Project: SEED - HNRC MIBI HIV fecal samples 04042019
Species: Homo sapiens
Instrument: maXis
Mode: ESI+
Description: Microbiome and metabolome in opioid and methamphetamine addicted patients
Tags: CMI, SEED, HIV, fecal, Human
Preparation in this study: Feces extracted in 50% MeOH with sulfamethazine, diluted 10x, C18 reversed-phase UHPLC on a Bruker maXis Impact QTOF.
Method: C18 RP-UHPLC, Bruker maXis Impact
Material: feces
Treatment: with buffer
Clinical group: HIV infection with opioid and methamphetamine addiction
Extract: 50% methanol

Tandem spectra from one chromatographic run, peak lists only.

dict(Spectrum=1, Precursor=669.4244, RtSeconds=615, ms2={121.104: 1, 268.191: 1, 269.249: 1, 294.283: 1, 339.272: 1, 370.188: 1, 414.303: 3, 667.498: 45, 669.425: 100})

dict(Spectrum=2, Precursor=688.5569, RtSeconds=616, ms2={121.100: 4, 135.122: 6, 149.132: 5, 158.082: 5, 161.135: 8, 187.150: 4, 201.166: 9, 203.145: 7, 203.181: 5, 215.184: 14, 217.194: 5, 226.142: 5, 229.161: 9, 229.194: 5, 231.177: 6, 239.178: 5, 243.176: 4, 243.212: 7, 252.161: 5, 306.213: 5, 321.260: 16, 332.221: 5, 339.270: 29, 340.278: 9, 345.241: 5, 414.240: 4, 414.303: 100, 415.303: 26, 435.292: 6, 604.490: 6, 627.465: 4, 627.504: 6, 629.463: 4, 647.371: 4, 685.446: 12, 686.403: 6})

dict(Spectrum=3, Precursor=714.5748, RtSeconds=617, ms2={107.088: 6, 147.117: 4, 149.134: 7, 158.084: 12, 159.117: 4, 161.133: 9, 175.112: 5, 177.128: 6, 185.134: 4, 187.150: 4, 199.149: 5, 201.166: 5, 203.143: 6, 203.181: 6, 211.149: 7, 215.181: 12, 224.129: 4, 229.162: 5, 243.217: 4, 264.161: 4, 280.188: 4, 304.194: 6, 306.209: 4, 318.213: 6, 321.265: 14, 322.262: 4, 339.271: 39, 340.278: 11, 347.196: 4, 396.287: 5, 414.303: 100, 415.306: 31, 416.317: 10, 711.548: 22, 712.492: 5, 712.546: 12})

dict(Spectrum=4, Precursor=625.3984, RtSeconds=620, ms2={327.233: 2, 331.958: 2, 347.199: 4, 351.964: 1, 393.974: 3, 413.979: 1, 415.976: 2, 455.992: 3, 475.996: 3, 477.994: 5, 478.992: 1, 540.010: 13, 541.011: 2, 558.024: 3, 622.035: 100, 623.037: 27, 623.469: 4, 625.398: 45})

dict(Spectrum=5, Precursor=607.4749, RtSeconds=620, ms2={325.218: 14, 587.504: 7, 605.452: 11, 607.472: 100})

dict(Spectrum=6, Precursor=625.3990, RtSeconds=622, ms2={269.940: 1, 331.958: 2, 347.200: 2, 351.964: 1, 393.974: 3, 413.978: 2, 415.976: 2, 455.991: 2, 457.990: 1, 476.000: 2, 477.991: 5, 540.011: 12, 541.010: 2, 558.023: 5, 622.035: 100, 623.038: 27, 623.470: 2, 625.399: 45})

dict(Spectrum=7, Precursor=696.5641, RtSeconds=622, ms2={135.118: 12, 147.120: 10, 149.134: 10, 158.081: 13, 159.118: 8, 161.134: 9, 175.148: 16, 177.130: 16, 201.166: 24, 202.170: 11, 203.181: 7, 205.165: 7, 215.184: 9, 217.197: 7, 238.147: 8, 239.181: 10, 241.201: 8, 257.196: 7, 259.207: 8, 278.171: 7, 321.259: 40, 322.265: 12, 332.223: 10, 334.238: 10, 339.270: 60, 340.275: 24, 347.195: 16, 414.304: 100, 415.307: 29, 416.309: 9, 629.460: 19, 630.460: 9, 637.478: 9, 638.487: 8, 693.513: 67, 694.524: 27})

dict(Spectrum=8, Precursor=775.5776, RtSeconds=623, ms2={216.924: 1, 283.265: 1, 355.076: 1, 607.479: 2, 637.491: 1, 714.510: 1, 772.548: 2, 773.045: 3, 773.461: 1, 773.558: 1, 774.053: 1, 775.578: 100})

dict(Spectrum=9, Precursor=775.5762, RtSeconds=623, ms2={226.953: 1, 283.267: 1, 284.271: 1, 341.027: 1, 355.074: 2, 607.477: 1, 704.536: 1, 714.475: 1, 714.517: 1, 715.509: 1, 772.544: 2, 773.044: 2, 773.560: 1, 775.578: 100})

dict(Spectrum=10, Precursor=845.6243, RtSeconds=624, ms2={310.280: 3, 419.256: 2, 677.522: 2, 678.514: 2, 679.531: 2, 680.558: 1, 845.620: 100})

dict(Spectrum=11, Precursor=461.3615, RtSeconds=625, ms2={137.098: 1, 325.266: 2, 351.250: 1, 459.322: 1, 461.360: 100})

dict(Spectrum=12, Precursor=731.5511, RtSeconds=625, ms2={284.272: 1, 419.259: 3, 420.263: 1, 675.508: 1, 676.494: 1, 699.509: 1, 728.541: 1, 729.431: 1, 731.551: 100})

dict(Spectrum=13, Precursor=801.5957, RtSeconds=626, ms2={309.281: 1, 310.284: 1, 397.268: 1, 419.255: 2, 420.255: 1, 458.272: 1, 607.507: 1, 624.468: 1, 638.482: 1, 676.515: 1, 740.532: 3, 741.532: 1, 742.546: 1, 801.593: 100})

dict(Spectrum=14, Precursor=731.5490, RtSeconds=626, ms2={80.949: 1, 206.894: 1, 227.138: 1, 283.264: 1, 285.274: 1, 419.257: 4, 420.259: 1, 612.459: 1, 670.428: 1, 675.487: 1, 675.524: 1, 679.533: 1, 699.511: 1, 701.506: 1, 728.561: 1, 729.440: 1, 731.551: 100})

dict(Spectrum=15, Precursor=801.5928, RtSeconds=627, ms2={309.280: 1, 419.255: 1, 740.522: 4, 741.526: 3, 801.591: 100})

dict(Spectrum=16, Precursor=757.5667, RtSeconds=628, ms2={413.201: 1, 414.200: 1, 419.258: 7, 420.258: 1, 701.514: 2, 702.511: 1, 757.565: 100})

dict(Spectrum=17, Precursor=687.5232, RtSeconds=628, ms2={627.435: 1, 685.438: 2, 687.524: 100})

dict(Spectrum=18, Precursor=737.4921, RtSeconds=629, ms2={80.950: 8, 309.282: 8, 310.289: 4, 397.274: 11, 398.286: 5, 419.257: 100, 420.264: 22, 421.263: 4, 458.260: 6, 460.284: 18, 669.437: 4, 679.540: 41, 680.532: 16, 681.537: 5, 699.501: 8, 700.499: 6, 701.515: 72, 702.519: 27, 703.514: 6, 734.565: 7, 735.495: 4})

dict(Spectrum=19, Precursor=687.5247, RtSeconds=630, ms2={667.454: 1, 684.521: 1, 685.431: 1, 685.560: 1, 687.524: 100})

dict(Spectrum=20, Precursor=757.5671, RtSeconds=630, ms2={80.950: 1, 82.947: 1, 309.285: 1, 419.258: 9, 420.262: 3, 699.503: 4, 700.508: 2, 701.513: 3, 757.568: 100})

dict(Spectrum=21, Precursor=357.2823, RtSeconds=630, ms2={81.072: 38, 95.086: 46, 121.102: 50, 133.104: 73, 147.119: 56, 149.135: 48, 161.136: 68, 184.891: 52, 187.152: 50, 243.214: 45, 355.282: 96, 357.279: 100})

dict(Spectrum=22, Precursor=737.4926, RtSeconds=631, ms2={80.949: 25, 309.284: 6, 397.273: 13, 398.279: 7, 419.257: 100, 420.260: 26, 437.268: 5, 460.285: 13, 669.422: 6, 679.533: 35, 680.534: 9, 681.541: 6, 683.471: 5, 699.502: 53, 700.503: 22, 701.516: 65, 702.519: 46, 703.540: 10, 705.498: 6, 734.578: 8, 735.567: 7, 737.491: 6})

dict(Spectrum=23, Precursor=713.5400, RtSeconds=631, ms2={309.268: 1, 357.287: 1, 674.479: 1, 713.540: 100})

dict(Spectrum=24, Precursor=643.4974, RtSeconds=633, ms2={216.924: 1, 237.078: 1, 285.273: 1, 323.198: 1, 325.228: 1, 358.292: 1, 559.521: 1, 605.450: 1, 641.382: 1, 641.538: 2, 643.495: 100})

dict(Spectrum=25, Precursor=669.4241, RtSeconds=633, ms2={115.965: 1, 327.235: 1, 349.221: 2, 370.191: 2, 469.419: 1, 631.469: 2, 632.477: 1, 667.462: 3, 667.796: 4, 669.425: 100})

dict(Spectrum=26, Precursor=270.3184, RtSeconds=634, ms2={102.128: 7, 186.223: 41, 187.229: 4, 230.142: 4, 270.318: 100})

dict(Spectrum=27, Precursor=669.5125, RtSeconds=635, ms2={226.952: 1, 327.228: 1, 328.229: 1, 349.212: 2, 631.475: 3, 632.475: 1, 667.459: 1, 667.636: 1, 667.799: 2, 669.513: 100})

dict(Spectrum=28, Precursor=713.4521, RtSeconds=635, ms2={237.083: 1, 560.511: 1, 713.452: 100})

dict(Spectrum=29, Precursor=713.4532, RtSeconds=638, ms2={158.966: 1, 327.230: 1, 586.519: 2, 687.133: 2, 713.452: 100})

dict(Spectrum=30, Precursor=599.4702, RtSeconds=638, ms2={124.089: 3, 158.964: 3, 487.346: 3, 597.343: 8, 597.508: 3, 599.469: 100})

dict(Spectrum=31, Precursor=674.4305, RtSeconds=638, ms2={216.919: 4, 226.953: 3, 250.092: 4, 274.092: 15, 276.108: 28, 277.113: 7, 288.109: 11, 290.128: 8, 301.127: 5, 314.125: 12, 315.130: 4, 343.176: 11, 344.179: 3, 370.188: 100, 371.191: 29, 372.194: 6, 670.442: 6, 671.430: 41, 671.523: 23, 672.439: 10, 674.431: 12})

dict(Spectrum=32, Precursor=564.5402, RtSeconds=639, ms2={80.950: 4, 226.952: 5, 252.271: 15, 253.274: 3, 262.246: 3, 264.227: 5, 264.272: 100, 265.276: 8, 266.274: 3, 282.281: 17, 283.281: 4, 310.315: 3, 528.514: 3, 546.535: 3, 561.485: 4, 561.536: 3, 562.523: 3})

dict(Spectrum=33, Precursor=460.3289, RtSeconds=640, ms2={80.948: 2, 194.030: 12, 195.035: 9, 196.038: 1, 457.317: 1, 458.357: 1, 460.329: 100})

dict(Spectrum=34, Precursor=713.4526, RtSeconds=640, ms2={327.229: 1, 586.527: 2, 631.467: 4, 632.480: 1, 657.490: 1, 665.404: 1, 713.451: 100})

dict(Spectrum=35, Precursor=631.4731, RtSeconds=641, ms2={223.068: 1, 225.048: 2, 226.957: 1, 281.053: 2, 285.012: 2, 327.230: 39, 328.234: 9, 329.236: 2, 341.040: 1, 349.215: 100, 350.218: 21, 351.222: 3, 355.073: 3, 628.405: 4, 629.456: 1, 629.504: 2, 629.556: 2, 631.472: 56})

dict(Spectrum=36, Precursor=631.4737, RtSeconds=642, ms2={225.046: 2, 226.952: 1, 281.053: 1, 327.230: 47, 328.233: 9, 329.234: 2, 349.213: 100, 350.219: 26, 351.218: 1, 355.074: 3, 356.072: 2, 357.068: 2, 628.394: 1, 629.465: 2, 629.567: 3, 631.473: 56})

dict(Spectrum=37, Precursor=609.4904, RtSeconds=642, ms2={80.950: 3, 283.267: 4, 327.232: 13, 328.237: 4, 607.479: 7, 607.522: 5, 609.493: 100})

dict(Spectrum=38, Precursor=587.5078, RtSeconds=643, ms2={81.072: 10, 93.072: 7, 95.087: 20, 107.085: 7, 109.103: 7, 119.091: 5, 121.104: 12, 123.119: 10, 131.088: 6, 135.082: 7, 135.118: 9, 149.132: 13, 163.150: 12, 167.108: 6, 177.131: 5, 177.166: 9, 191.143: 6, 195.139: 9, 209.156: 12, 216.929: 5, 223.170: 8, 235.168: 6, 249.186: 5, 269.227: 5, 287.237: 5, 305.249: 25, 584.381: 12, 585.446: 5, 587.508: 100})

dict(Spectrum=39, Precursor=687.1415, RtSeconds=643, ms2={216.923: 5, 327.236: 22, 349.213: 51, 350.212: 8, 625.406: 6, 631.470: 65, 632.481: 15, 685.410: 16, 685.441: 23, 687.143: 100})

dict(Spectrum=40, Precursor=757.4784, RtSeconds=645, ms2={349.214: 5, 476.277: 3, 477.281: 2, 631.470: 5, 632.476: 3, 639.502: 26, 640.502: 12, 757.478: 100})
